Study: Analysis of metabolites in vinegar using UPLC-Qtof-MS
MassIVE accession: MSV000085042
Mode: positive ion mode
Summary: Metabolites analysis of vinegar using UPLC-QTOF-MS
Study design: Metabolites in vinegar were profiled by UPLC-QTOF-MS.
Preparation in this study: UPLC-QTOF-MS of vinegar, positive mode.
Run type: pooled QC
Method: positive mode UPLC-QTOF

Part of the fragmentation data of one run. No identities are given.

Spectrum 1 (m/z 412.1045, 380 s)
strong (>30%): 233.0495 130.0493
medium (5-30%): 126.0548 238.0675 189.0845 172.0599 359.0573 230.0143 175.0148 292.1145 271.0456 84.0433 377.0607 164.0736 232.0302 206.0153 147.0750 218.0161 81.0331 317.0471 192.0665 158.0667

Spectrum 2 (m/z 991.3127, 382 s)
strong (>30%): 683.2023
medium (5-30%): 563.1750 991.3121 563.1470 683.1682 729.4023 871.2548
weak (<5%): 331.1120 931.2216

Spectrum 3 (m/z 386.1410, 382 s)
strong (>30%): 255.0691 85.0277 171.0451 127.0377 109.0257
medium (5-30%): 153.0346 285.0809 297.0782 213.0628 327.0728 145.0500 189.0578 266.1004 315.0864 248.0975 213.0497 267.0683 97.0272 237.0612 129.0353 134.0241 249.0633

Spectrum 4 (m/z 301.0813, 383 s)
strong (>30%): 85.0278 276.1438
medium (5-30%): 115.0400 87.0421 102.0881 199.0528 122.0668 217.0697 200.0942 103.0362 212.1354 154.0866
weak (<5%): 283.0594 199.0631 181.9592 133.0428 119.0787

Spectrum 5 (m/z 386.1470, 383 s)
strong (>30%): 85.0277 110.0683 255.0582 171.0465 210.0878 368.1245 156.0758 127.0376 141.0345 271.1190 213.0583 97.0263
medium (5-30%): 189.0594 109.0263 249.0700 153.0333 255.0671 129.0349 273.1307 183.0448

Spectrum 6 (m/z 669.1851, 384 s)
strong (>30%): 549.1445 429.1005 643.2697
medium (5-30%): 669.1835 233.0571 353.0964 643.3117
weak (<5%): 339.0730 339.0898

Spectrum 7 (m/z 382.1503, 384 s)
strong (>30%): 262.0772 70.0649 182.0809
medium (5-30%): 302.1102 159.0782 219.0716 160.0748 154.0851 285.1101 219.0369 260.0715 175.0789 204.0445 201.0911
weak (<5%): 201.0608 206.1198 189.0571

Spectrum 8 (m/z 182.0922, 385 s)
strong (>30%): 95.0594 136.0382 108.0471
medium (5-30%): 68.0490 136.0748 91.0590 109.0641
weak (<5%): 123.0919

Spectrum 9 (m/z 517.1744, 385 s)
strong (>30%): 419.1763 499.2352

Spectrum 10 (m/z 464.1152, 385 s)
strong (>30%): 262.0795 240.0972 343.0152 127.0959 382.1300
medium (5-30%): 178.0983 341.0292 73.0483 420.1118 223.0720 342.0262 147.0705 284.0509 198.0843 431.0923 171.1402 308.0493 196.1030 264.1130 402.1183 384.1109 382.1119

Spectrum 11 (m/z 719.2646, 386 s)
strong (>30%): 382.1200
medium (5-30%): 262.0863 360.1497

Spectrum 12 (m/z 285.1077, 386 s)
strong (>30%): 142.0893 70.0628
medium (5-30%): 123.0608 178.0848 171.0978 109.0293 96.0567 239.0959 113.0732 112.0373 110.0696 80.0471

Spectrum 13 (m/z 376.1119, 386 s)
strong (>30%): 240.0993 178.0956 316.1598 204.0839
medium (5-30%): 239.0946 155.0698 197.0811 256.0724 223.0688 360.1387 135.0847 298.1399 153.0705 179.0864 166.0941 181.0650 153.0633 143.0334 111.0444
weak (<5%): 360.1286 85.0285 196.1103

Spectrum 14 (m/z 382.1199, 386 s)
strong (>30%): 262.0790
medium (5-30%): 182.0801 201.0712 219.0730 218.0860 70.0639 220.0643 204.0450
weak (<5%): 175.0795 245.0518 144.0408 159.0448 376.1973 259.0765 218.1191

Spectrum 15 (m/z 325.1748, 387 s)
strong (>30%): 281.0562 325.1778
medium (5-30%): 207.1170 299.0516 265.0196 142.0482 114.0485 280.1092 265.0443 138.0569 130.0457
weak (<5%): 248.9926 96.0492 46.0645 164.1084 101.0636

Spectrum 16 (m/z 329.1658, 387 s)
strong (>30%): 98.9831
medium (5-30%): 166.0950 329.1634
weak (<5%): 191.0444 136.0536

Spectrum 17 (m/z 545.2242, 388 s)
strong (>30%): 545.2242
medium (5-30%): 258.1107
weak (<5%): 114.0478

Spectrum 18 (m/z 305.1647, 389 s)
strong (>30%): 287.1232 215.0966 84.0788 70.0627 114.0898 60.0563
medium (5-30%): 143.0872

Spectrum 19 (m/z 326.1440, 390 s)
strong (>30%): 324.1798 164.0932 150.0992 149.0237 101.0599
medium (5-30%): 142.0874 85.0251 100.0739
weak (<5%): 46.0622

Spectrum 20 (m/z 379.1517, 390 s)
strong (>30%): 361.1459
medium (5-30%): 319.1372 188.0937 70.0640 128.9476 114.1034 203.0585 171.0841

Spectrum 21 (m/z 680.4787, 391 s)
strong (>30%): 663.4573 607.3986
medium (5-30%): 663.4341
weak (<5%): 441.0686

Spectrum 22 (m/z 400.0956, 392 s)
strong (>30%): 195.0014 280.0530 364.0815
medium (5-30%): 228.0856 382.1269 238.0511 176.9916 241.1172 364.0564 126.0532 210.0770 188.0127 143.0292 290.0432 188.0002
weak (<5%): 110.0674 46.0631 383.1258 115.0342

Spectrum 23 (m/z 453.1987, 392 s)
strong (>30%): 253.1165 453.1960 356.1167 277.1624 208.0949 373.1524
medium (5-30%): 225.1196 310.1001 316.2237 314.7763 391.1505 355.1343 254.1042 313.9753 373.1339 180.1012 260.1371 332.0744 316.7159 315.8813 314.2256 236.1009

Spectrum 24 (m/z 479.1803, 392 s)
strong (>30%): 307.1375 220.0664 435.1843 279.1343
medium (5-30%): 262.1168 384.1275 253.1410 156.1470 310.3116 224.0626 68.9934

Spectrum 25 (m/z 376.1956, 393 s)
strong (>30%): 376.1970 256.0781 349.1109
medium (5-30%): 296.1082 256.0646
weak (<5%): 98.9821

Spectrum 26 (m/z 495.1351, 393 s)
strong (>30%): 233.0611 333.0900 337.1660 257.9803 249.0042
medium (5-30%): 204.0429 380.1143 130.0497 257.9870 268.0357 60.0553 101.0164

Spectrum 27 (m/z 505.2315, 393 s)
strong (>30%): 385.1786 127.0784 189.0866 286.1484 367.1557
medium (5-30%): 169.0981

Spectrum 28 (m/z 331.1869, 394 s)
strong (>30%): 98.9827 211.0686 149.0658 287.1175 251.0977 167.0790 204.0841
medium (5-30%): 271.1290 151.0482 143.0286 194.0427 106.0265 296.0840 269.1155 98.0903 152.0334 137.0672 287.1306 211.1059 124.0373 193.0579 233.0995

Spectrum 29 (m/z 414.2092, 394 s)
strong (>30%): 220.1690
medium (5-30%): 396.2049 175.1091

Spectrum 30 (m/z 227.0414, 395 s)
strong (>30%): 110.0694 135.0789 156.0730 84.0811
medium (5-30%): 62.9801 136.0866 181.0961 181.1139 108.0568 71.0579 136.0424 123.0774 70.0625 84.9954 83.0571 81.0339 111.0654 83.0485 168.1339 122.0679 112.0977 96.0404
